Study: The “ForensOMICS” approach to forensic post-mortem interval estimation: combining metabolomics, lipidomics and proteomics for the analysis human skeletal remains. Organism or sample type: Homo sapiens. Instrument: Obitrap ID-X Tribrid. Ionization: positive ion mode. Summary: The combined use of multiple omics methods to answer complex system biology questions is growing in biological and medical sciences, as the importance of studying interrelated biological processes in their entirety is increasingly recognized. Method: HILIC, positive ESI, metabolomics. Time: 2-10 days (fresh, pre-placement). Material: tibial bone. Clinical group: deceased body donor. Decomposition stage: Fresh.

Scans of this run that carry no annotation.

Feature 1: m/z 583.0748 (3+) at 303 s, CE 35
[147.329,36%;147.337,77%;147.346,71%;147.354,86%;147.364,72%;147.372,71%;170.714,46%;172.968,43%;173.463,100%;177.111,60%;199.125,43%;217.202,45%;272.559,46%;374.893,42%;387.613,56%;393.435,49%;455.396,44%;473.343,48%;587.427,45%;683.902,48%]

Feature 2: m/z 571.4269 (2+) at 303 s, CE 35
[133.085,95%;134.089,19%;148.221,12%;166.859,11%;173.459,100%;177.111,54%;178.115,12%;199.124,18%;221.138,31%;221.640,12%;264.995,11%;268.711,12%;296.291,12%;370.417,12%;400.219,11%;453.151,12%;514.226,52%;516.235,13%;563.413,16%;647.074,13%;905.699,18%;966.711,15%]

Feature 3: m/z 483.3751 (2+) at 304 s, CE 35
[103.155,7%;109.708,9%;115.324,8%;121.859,9%;125.829,10%;127.423,8%;133.085,36%;162.077,10%;173.455,30%;173.464,100%;177.111,26%;215.562,11%;221.138,18%;283.174,17%;317.648,14%;332.977,15%;413.329,13%;576.974,15%]

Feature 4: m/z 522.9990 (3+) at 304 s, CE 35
[133.085,41%;158.521,10%;173.462,100%;177.111,13%;199.124,13%;205.012,10%;221.137,21%;226.490,10%;257.375,12%;274.194,12%;276.375,11%;285.892,11%;323.219,12%;334.009,12%;337.489,11%;550.168,13%;615.793,12%;806.532,12%;881.454,12%;1100.734,13%;1474.298,13%;1545.943,13%]

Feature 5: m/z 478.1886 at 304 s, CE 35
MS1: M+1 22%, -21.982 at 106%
[126.950,3%;131.135,3%;211.981,3%;280.126,5%;336.953,3%;337.147,3%;478.189,100%]

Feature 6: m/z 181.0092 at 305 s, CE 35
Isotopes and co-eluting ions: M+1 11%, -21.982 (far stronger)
[121.076,56%;127.001,44%;133.101,45%;136.860,37%;137.905,35%;163.086,41%;181.009,100%]

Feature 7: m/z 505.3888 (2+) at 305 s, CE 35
[133.085,57%;148.316,11%;173.462,100%;177.111,40%;192.787,10%;221.137,13%;243.606,9%;276.756,9%;283.174,9%;302.178,8%;307.940,9%;348.627,10%;362.221,21%;412.515,10%;547.329,10%;557.149,10%;564.352,8%;580.925,9%;583.603,11%;622.350,10%;635.386,13%;996.717,11%]

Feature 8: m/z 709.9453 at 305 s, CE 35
[83.039,14%;87.044,21%;89.060,100%;133.086,91%;177.113,28%;178.108,16%;199.126,21%;221.762,15%;287.265,14%;327.722,20%;335.157,17%;378.926,16%;500.301,17%;645.520,16%;672.280,15%]

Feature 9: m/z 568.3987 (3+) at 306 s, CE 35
[141.603,37%;143.355,35%;146.429,34%;147.333,42%;147.342,45%;147.350,55%;147.360,95%;147.368,67%;147.376,66%;148.129,37%;173.462,82%;177.111,99%;177.647,36%;223.723,49%;278.479,44%;428.927,48%;551.451,100%;1369.449,52%;1665.709,54%]

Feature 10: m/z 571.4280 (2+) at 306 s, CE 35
[117.090,7%;124.343,6%;124.762,6%;133.085,69%;139.455,6%;155.098,7%;173.459,100%;177.111,39%;183.286,9%;187.566,9%;202.727,8%;209.208,7%;221.137,14%;235.675,7%;255.778,8%;321.820,8%;514.225,29%;548.762,9%;563.416,10%;635.388,11%;697.436,10%;975.628,8%]

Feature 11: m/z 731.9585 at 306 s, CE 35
[83.013,13%;86.888,14%;87.044,16%;89.060,100%;133.086,49%;177.113,26%;283.179,14%;578.408,14%]

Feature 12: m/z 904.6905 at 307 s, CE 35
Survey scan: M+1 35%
[109.010,53%;119.033,65%;141.044,60%;143.168,59%;254.233,76%;343.293,93%;367.132,83%;404.871,82%;734.750,89%;827.748,100%]
